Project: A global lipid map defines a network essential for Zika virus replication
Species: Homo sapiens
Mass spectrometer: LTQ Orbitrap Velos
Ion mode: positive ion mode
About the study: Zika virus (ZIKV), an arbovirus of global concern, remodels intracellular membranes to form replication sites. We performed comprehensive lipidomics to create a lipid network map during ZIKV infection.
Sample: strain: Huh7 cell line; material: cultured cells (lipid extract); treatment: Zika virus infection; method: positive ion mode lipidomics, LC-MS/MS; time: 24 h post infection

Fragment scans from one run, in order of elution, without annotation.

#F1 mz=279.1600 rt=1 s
Big peaks, >40%: 149.0234
Mid-size peaks, 10-40%: 262.1800
Small peaks, <10%: 109.1149, 121.0154, 124.8945, 220.9686, 242.7559, 261.2206

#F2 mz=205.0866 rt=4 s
Big peaks, >40%: 149.1074
Mid-size peaks, 10-40%: 147.0254, 163.0632
Small peaks, <10%: 87.0735, 187.2261

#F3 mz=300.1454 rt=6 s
Big peaks, >40%: 282.2312, 283.1457
Mid-size peaks, 10-40%: 240.1878, 241.9028, 243.0767, 256.1812, 258.2131
Small peaks, <10%: 219.0922, 238.1737, 265.2599, 272.9298

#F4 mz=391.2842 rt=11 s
Big peaks, >40%: 148.9356, 149.9965, 279.2336, 280.2366, 307.9399, 310.8773, 374.1023, 375.2370
Mid-size peaks, 10-40%: 167.0886, 168.0663, 262.0411, 276.1398, 306.9526, 309.8756, 323.2382, 328.8725, 331.2155, 332.0102, 333.1269, 333.8994, 334.9876, 349.2007, 351.4340, 369.1044, 370.8055
Small peaks, <10%: 262.9732, 304.3036, 357.1032

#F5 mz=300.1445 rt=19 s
Big peaks, >40%: 282.3060, 283.2410
Mid-size peaks, 10-40%: 99.9911, 227.0754, 237.1118, 239.9805, 241.1049, 242.3043, 257.1233, 258.8351, 264.0863
Small peaks, <10%: 96.0190, 128.9139, 156.9105, 218.8770, 243.2560, 247.0482, 265.2498

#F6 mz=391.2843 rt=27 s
Big peaks, >40%: 113.0834, 148.9909, 149.9428, 280.1458, 307.0085, 351.2785, 374.3243
Mid-size peaks, 10-40%: 279.0777, 309.6737, 310.9737, 328.9114, 331.9976, 334.1508, 334.9584, 356.2413, 375.2248
Small peaks, <10%: 166.8992, 169.1504, 188.9972, 222.9995, 261.1860, 272.1243, 325.1307, 330.0449, 356.9898, 367.9265, 369.1609, 383.2008

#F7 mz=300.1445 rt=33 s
Big peaks, >40%: 241.1559, 282.0954, 283.0620
Mid-size peaks, 10-40%: 185.8731, 208.2066, 215.1161, 218.9324, 258.0753, 272.1540
Small peaks, <10%: 168.1507, 194.0861, 230.2473, 237.2903, 242.9341, 245.1113, 256.1481, 256.9115, 258.9611, 264.2603, 265.1583

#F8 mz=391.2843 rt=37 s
Big peaks, >40%: 149.0538, 279.2585, 280.2083, 311.0395, 374.2744
Mid-size peaks, 10-40%: 113.1175, 114.1477, 150.1111, 262.1858, 307.1673, 329.0862, 332.2764, 333.3257, 335.0124, 351.1696, 356.6838, 375.1472
Small peaks, <10%: 129.0402, 217.1335, 235.0224, 265.2087, 270.0779, 273.9142, 310.0749, 336.2077, 348.3093, 350.1774, 352.8290

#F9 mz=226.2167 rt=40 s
Big peaks, >40%: 167.1979, 209.1912
Mid-size peaks, 10-40%: 129.0902, 154.1421, 191.1277
Small peaks, <10%: 139.1316, 144.9075, 149.9263, 153.1778, 185.1445, 195.1150, 197.0934, 209.8728

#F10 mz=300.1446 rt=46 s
Big peaks, >40%: 283.2519
Mid-size peaks, 10-40%: 241.8750, 244.2547, 254.2992, 282.2783
Small peaks, <10%: 140.1850, 170.0517, 183.0958, 215.1057, 216.9564, 218.8632, 226.1818, 240.1442, 240.8224, 245.0810, 258.8425, 264.1667

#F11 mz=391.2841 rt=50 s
Big peaks, >40%: 149.0464, 279.2635, 280.2170, 307.0343, 375.0768
Mid-size peaks, 10-40%: 150.1317, 168.1289, 291.1004, 291.9659, 310.9464, 328.8602, 332.1748, 333.9392, 335.2688, 340.3073, 348.1170, 349.0157, 351.1328, 356.2851, 374.1783
Small peaks, <10%: 209.2421, 246.1752, 262.1103, 265.1975, 293.0692, 310.1004, 330.4099, 333.0418

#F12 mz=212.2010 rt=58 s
Big peaks, >40%: 141.1056
Mid-size peaks, 10-40%: 151.0883, 154.1104, 195.1712
Small peaks, <10%: 122.9383, 126.9682, 134.9291, 140.0720, 155.1776

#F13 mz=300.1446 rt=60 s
Big peaks, >40%: 282.2476, 283.2168
Mid-size peaks, 10-40%: 197.0972, 254.2706, 262.9153, 264.9240
Small peaks, <10%: 124.0214, 138.9636, 158.1140, 204.9766, 223.9988, 241.0092, 242.9802, 244.1339, 257.0395, 259.0234, 284.8418

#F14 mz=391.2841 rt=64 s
Big peaks, >40%: 149.0184, 280.0294, 306.9427, 310.9963, 374.1505, 375.0775
Mid-size peaks, 10-40%: 88.9907, 167.0227, 221.9502, 262.2128, 279.1042, 307.9229, 309.8580, 328.8230, 333.1401, 334.0631, 348.1480, 351.1845, 362.3627, 384.1994
Small peaks, <10%: 150.0969, 275.9350, 283.1042, 331.0182, 349.1760, 350.1919, 355.8483, 357.2618

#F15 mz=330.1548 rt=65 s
Big peaks, >40%: 330.1553
Mid-size peaks, 10-40%: 128.9534, 186.0582
Small peaks, <10%: 145.1041, 201.0703, 206.2429, 231.0509, 244.9330, 258.0980, 277.2250

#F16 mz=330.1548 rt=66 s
Big peaks, >40%: 245.0761, 269.8623, 272.1244, 294.1859, 312.1850, 312.9871
Mid-size peaks, 10-40%: 128.9041, 172.1008, 175.1457, 187.2205, 201.0566, 227.9963, 236.1314, 245.9934, 247.0617, 248.0142, 248.9471, 271.0474, 274.2845, 287.1726, 304.9154
Small peaks, <10%: 98.9836, 182.0938, 199.0690, 214.9950, 267.0614, 268.1648, 272.9144

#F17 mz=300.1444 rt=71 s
Big peaks, >40%: 283.1807
Mid-size peaks, 10-40%: 215.0775, 240.2856, 256.1085, 282.3080
Small peaks, <10%: 140.1108, 195.1944, 196.7796, 211.0963, 218.9613, 229.0743, 232.1922, 238.1726, 241.0945, 255.2679, 257.0711, 258.0002, 258.9664, 262.3217, 265.2569

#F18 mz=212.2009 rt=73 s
Big peaks, >40%: 153.1845
Mid-size peaks, 10-40%: 194.1667
Small peaks, <10%: 122.0777, 155.1732, 159.1731, 166.1993, 177.0814, 195.2238

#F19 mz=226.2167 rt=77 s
Big peaks, >40%: 167.0945, 208.1800
Mid-size peaks, 10-40%: 127.1016, 154.1083, 181.1763, 185.0853, 193.1486, 200.0628, 209.0548
Small peaks, <10%: 84.0438, 85.0341, 136.1361, 138.1073, 142.0967, 164.1061, 167.9350, 184.0889

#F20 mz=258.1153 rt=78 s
Big peaks, >40%: 240.2303
Mid-size peaks, 10-40%: 127.0212, 142.1342, 200.0645, 216.1189, 241.0286, 242.7351
Small peaks, <10%: 198.0434, 223.0302, 242.0668

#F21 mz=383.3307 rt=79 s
Big peaks, >40%: 323.0439, 365.2222
Mid-size peaks, 10-40%: 121.1282, 163.1806, 185.2028, 213.2244, 235.1394, 241.9984, 253.3191, 268.0613, 301.0985, 320.9513, 325.1587, 336.8307, 341.3171, 357.1029, 366.1989
Small peaks, <10%: 144.1025, 165.1720, 222.9367, 238.0976, 295.1912, 298.1312, 311.8616, 326.2295, 347.3357, 348.2157, 350.4310

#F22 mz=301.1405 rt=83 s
Big peaks, >40%: 301.1432
Small peaks, <10%: 91.8779, 115.8717, 128.9533, 171.0398, 216.7960, 218.8644, 240.2314

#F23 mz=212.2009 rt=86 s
Big peaks, >40%: 153.1890
Mid-size peaks, 10-40%: 140.0949, 140.9644, 152.1575, 154.1602, 194.1563, 195.1136
Small peaks, <10%: 88.0865, 99.1013, 135.1496, 155.1635, 171.9077, 180.2088

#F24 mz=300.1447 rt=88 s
Big peaks, >40%: 282.3210, 283.2241
Mid-size peaks, 10-40%: 240.0370, 240.9964, 242.9287, 257.9219, 272.1203
Small peaks, <10%: 100.0923, 110.1107, 128.9387, 136.1352, 154.1644, 182.9865, 184.1414, 212.1752, 216.2255, 222.8487, 230.1063, 256.7529, 262.1625, 276.0208

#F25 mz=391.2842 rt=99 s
Big peaks, >40%: 165.1447, 279.1766, 280.2633, 307.1237, 310.9688, 328.7008, 332.2721, 334.8523, 374.1023, 383.3676
Mid-size peaks, 10-40%: 150.1570, 167.0671, 262.3060, 306.1909, 308.9201, 318.2212, 322.1873, 330.0992, 333.1603, 334.1133, 338.1848, 339.2751, 351.1085, 356.3568, 364.8652, 372.1889, 375.2637, 384.3558

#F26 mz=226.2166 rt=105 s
Big peaks, >40%: 97.0528, 124.1476, 129.0925, 152.0045, 155.1545, 166.1533, 169.1732, 180.2204, 185.0044, 193.1943, 197.8438
Mid-size peaks, 10-40%: 111.0540, 183.9957, 199.7746

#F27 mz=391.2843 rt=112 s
Big peaks, >40%: 113.1400, 148.9807, 279.2660, 280.1806, 333.1581
Mid-size peaks, 10-40%: 150.0542, 275.1707, 306.9498, 310.9485, 320.1906, 329.0727, 334.7066, 348.0177, 351.2666, 369.2332, 374.2051, 375.3135
Small peaks, <10%: 140.0517, 155.1981, 233.0259, 236.8748, 262.0871, 290.9535, 312.0671, 332.1638, 364.0800, 382.2446, 386.9264

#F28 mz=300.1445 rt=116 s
Big peaks, >40%: 258.0999, 282.2342, 283.1648
Mid-size peaks, 10-40%: 165.1596, 176.8977, 183.1730, 211.9398, 213.2657, 240.0623, 242.1834, 243.2293, 245.1822, 256.1653, 265.2760
Small peaks, <10%: 148.8436, 168.0648, 196.2137, 214.8831, 223.2615, 272.9436

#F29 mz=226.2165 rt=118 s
Big peaks, >40%: 141.1122, 208.1862, 209.0545
Mid-size peaks, 10-40%: 150.1444, 152.1386, 155.1848, 166.0903, 181.2285, 191.1284, 193.1240, 210.1267
Small peaks, <10%: 128.9754, 156.2005, 157.0759, 164.1818, 170.1807, 171.1983, 180.1732, 184.1046

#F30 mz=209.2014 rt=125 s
Big peaks, >40%: 149.1260, 191.1023
Mid-size peaks, 10-40%: 98.8826, 121.1005, 139.0901, 165.1364, 182.2067, 192.1281
Small peaks, <10%: 81.0898, 129.0433, 133.1104, 145.0992, 153.0030, 165.9254, 167.0810
